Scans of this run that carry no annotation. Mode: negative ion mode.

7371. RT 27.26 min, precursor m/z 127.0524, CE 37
strong (>30%): 126.9053
weak (<5%): 127.0497

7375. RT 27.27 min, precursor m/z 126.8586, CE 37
strong (>30%): 126.9054
weak (<5%): 127.0481

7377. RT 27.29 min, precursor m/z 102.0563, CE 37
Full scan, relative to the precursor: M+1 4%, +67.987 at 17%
strong (>30%): 71.1085 71.1126
medium (5-30%): 51.7489 52.3203 63.8315 65.3534 97.3896

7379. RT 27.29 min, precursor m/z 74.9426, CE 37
strong (>30%): 72.9934

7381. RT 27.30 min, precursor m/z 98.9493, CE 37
strong (>30%): 98.9494
weak (<5%): 82.9545

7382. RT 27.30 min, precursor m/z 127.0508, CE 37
strong (>30%): 126.9053

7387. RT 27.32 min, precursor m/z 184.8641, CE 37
strong (>30%): 126.9053 184.8648
medium (5-30%): 55.2417
weak (<5%): 80.2859

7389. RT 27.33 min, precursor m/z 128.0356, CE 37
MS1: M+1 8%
strong (>30%): 128.0355
medium (5-30%): 56.9521 61.2713 64.5656 72.4123 76.0717 80.4883 98.3378

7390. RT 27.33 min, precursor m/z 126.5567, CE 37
strong (>30%): 126.9054

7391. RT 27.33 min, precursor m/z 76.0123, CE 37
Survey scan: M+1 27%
strong (>30%): 76.0125
medium (5-30%): 50.9399 56.7708 60.0196 74.1417

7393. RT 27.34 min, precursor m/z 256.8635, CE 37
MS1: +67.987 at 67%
strong (>30%): 126.9054

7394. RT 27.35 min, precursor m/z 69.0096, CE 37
strong (>30%): 53.5316 60.1473 63.9750 65.7107

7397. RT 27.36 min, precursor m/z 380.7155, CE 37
strong (>30%): 126.9055
medium (5-30%): 380.7158

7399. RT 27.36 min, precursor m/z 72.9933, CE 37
strong (>30%): 59.1606 70.6790 72.9931

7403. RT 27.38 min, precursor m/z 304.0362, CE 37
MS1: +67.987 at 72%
strong (>30%): 60.5654 94.7451 112.3901 117.4564 246.0311 283.8591

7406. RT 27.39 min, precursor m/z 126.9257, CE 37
strong (>30%): 126.9054
weak (<5%): 127.0488

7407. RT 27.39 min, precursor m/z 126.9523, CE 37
strong (>30%): 126.9054
weak (<5%): 127.0494

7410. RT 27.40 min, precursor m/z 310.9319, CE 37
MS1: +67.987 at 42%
strong (>30%): 146.9617 174.9567
medium (5-30%): 65.0054 118.9666 189.7981

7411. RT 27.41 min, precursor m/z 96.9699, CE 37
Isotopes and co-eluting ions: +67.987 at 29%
strong (>30%): 78.9593
medium (5-30%): 96.9699
weak (<5%): 63.0061

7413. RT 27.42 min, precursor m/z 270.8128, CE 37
strong (>30%): 126.9054

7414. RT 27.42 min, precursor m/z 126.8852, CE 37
strong (>30%): 126.9054

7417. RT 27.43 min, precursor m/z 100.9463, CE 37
strong (>30%): 100.9464
weak (<5%): 84.9515

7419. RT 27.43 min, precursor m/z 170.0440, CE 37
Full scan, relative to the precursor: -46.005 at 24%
strong (>30%): 102.0563
medium (5-30%): 50.7448 58.3532 79.8442 114.9395 127.8196 138.0224

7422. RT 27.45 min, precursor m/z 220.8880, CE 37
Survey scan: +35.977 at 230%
strong (>30%): 98.9494
medium (5-30%): 72.2777
weak (<5%): 50.0988 58.6074 137.5194

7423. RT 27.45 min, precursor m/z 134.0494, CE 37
strong (>30%): 107.0367 134.0477
medium (5-30%): 92.0259
weak (<5%): 116.9589

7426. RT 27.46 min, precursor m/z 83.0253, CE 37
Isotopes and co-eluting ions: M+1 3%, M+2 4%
strong (>30%): 83.0254
medium (5-30%): 55.9217 63.0580 72.2769

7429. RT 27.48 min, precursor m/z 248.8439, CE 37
strong (>30%): 98.9493
medium (5-30%): 126.9054 248.8440

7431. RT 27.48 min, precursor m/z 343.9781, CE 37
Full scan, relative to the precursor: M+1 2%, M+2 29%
strong (>30%): 98.9496
medium (5-30%): 64.3483 64.8703 65.8331 68.9571 71.5920 119.1045

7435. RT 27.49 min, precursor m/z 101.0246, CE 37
strong (>30%): 84.9514

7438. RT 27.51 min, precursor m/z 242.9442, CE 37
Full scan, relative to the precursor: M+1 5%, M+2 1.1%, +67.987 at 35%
strong (>30%): 146.9616 174.9565
medium (5-30%): 118.9667

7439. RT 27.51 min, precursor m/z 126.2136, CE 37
strong (>30%): 126.2133
medium (5-30%): 53.5308 57.2209 59.1291 72.8521 74.1309 74.1900 103.2539

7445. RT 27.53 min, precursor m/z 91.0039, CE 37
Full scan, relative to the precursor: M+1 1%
strong (>30%): 55.2961 60.6075 67.9046 71.2334 71.2371 74.8848

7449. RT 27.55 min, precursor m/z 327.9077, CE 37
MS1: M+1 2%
strong (>30%): 126.9054

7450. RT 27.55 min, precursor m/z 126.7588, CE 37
strong (>30%): 126.9054

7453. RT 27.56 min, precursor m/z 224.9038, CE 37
strong (>30%): 126.9054
weak (<5%): 224.9028

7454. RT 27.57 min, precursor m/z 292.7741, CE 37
strong (>30%): 126.9053 292.7743
weak (<5%): 116.0843

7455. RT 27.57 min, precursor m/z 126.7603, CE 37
strong (>30%): 126.9055

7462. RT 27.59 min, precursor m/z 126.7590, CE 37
strong (>30%): 126.9054

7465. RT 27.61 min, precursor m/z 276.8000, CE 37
strong (>30%): 126.9054 276.8000

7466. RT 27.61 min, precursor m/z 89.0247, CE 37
strong (>30%): 71.0656
medium (5-30%): 85.9225 89.0249

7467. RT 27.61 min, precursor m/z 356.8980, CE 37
strong (>30%): 126.9054
medium (5-30%): 312.9092
weak (<5%): 55.7592 61.5002 103.4344 118.1161

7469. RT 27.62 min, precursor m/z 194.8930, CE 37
strong (>30%): 126.9054

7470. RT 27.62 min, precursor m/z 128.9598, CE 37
strong (>30%): 71.2036 71.2078
medium (5-30%): 53.3332 62.0807 64.5566 70.9978 82.3775 110.4672

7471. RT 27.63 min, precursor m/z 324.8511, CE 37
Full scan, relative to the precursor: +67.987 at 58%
strong (>30%): 126.9054
medium (5-30%): 256.8640
weak (<5%): 51.6420 64.7594 69.6574 75.3521 102.5888

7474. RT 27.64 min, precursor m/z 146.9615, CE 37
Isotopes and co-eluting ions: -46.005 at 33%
strong (>30%): 54.3544 72.5008 73.7589 74.0983 82.8683 94.6284 115.5513 118.9665 120.6796

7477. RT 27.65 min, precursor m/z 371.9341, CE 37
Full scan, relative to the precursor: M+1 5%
strong (>30%): 126.9054

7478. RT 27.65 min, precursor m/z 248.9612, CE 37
strong (>30%): 98.9494
medium (5-30%): 126.9055

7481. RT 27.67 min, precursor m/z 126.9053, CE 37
strong (>30%): 126.9054

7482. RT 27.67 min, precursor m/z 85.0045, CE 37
strong (>30%): 72.5542 85.0046

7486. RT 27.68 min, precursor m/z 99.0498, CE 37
strong (>30%): 82.9544

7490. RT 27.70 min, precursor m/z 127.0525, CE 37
strong (>30%): 126.9054

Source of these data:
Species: Mus musculus
MS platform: Thermo Q Exactive Plus Orbitrap
Genotype: wild type
Time: 60 min after glutamine
Treatment: 5 mM glutamine resupply after glutamine-free medium
Material: primary hepatocytes
Sample: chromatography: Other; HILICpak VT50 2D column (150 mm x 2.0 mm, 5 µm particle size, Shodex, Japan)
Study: GLS2KO vs WT mouse hepatocytes
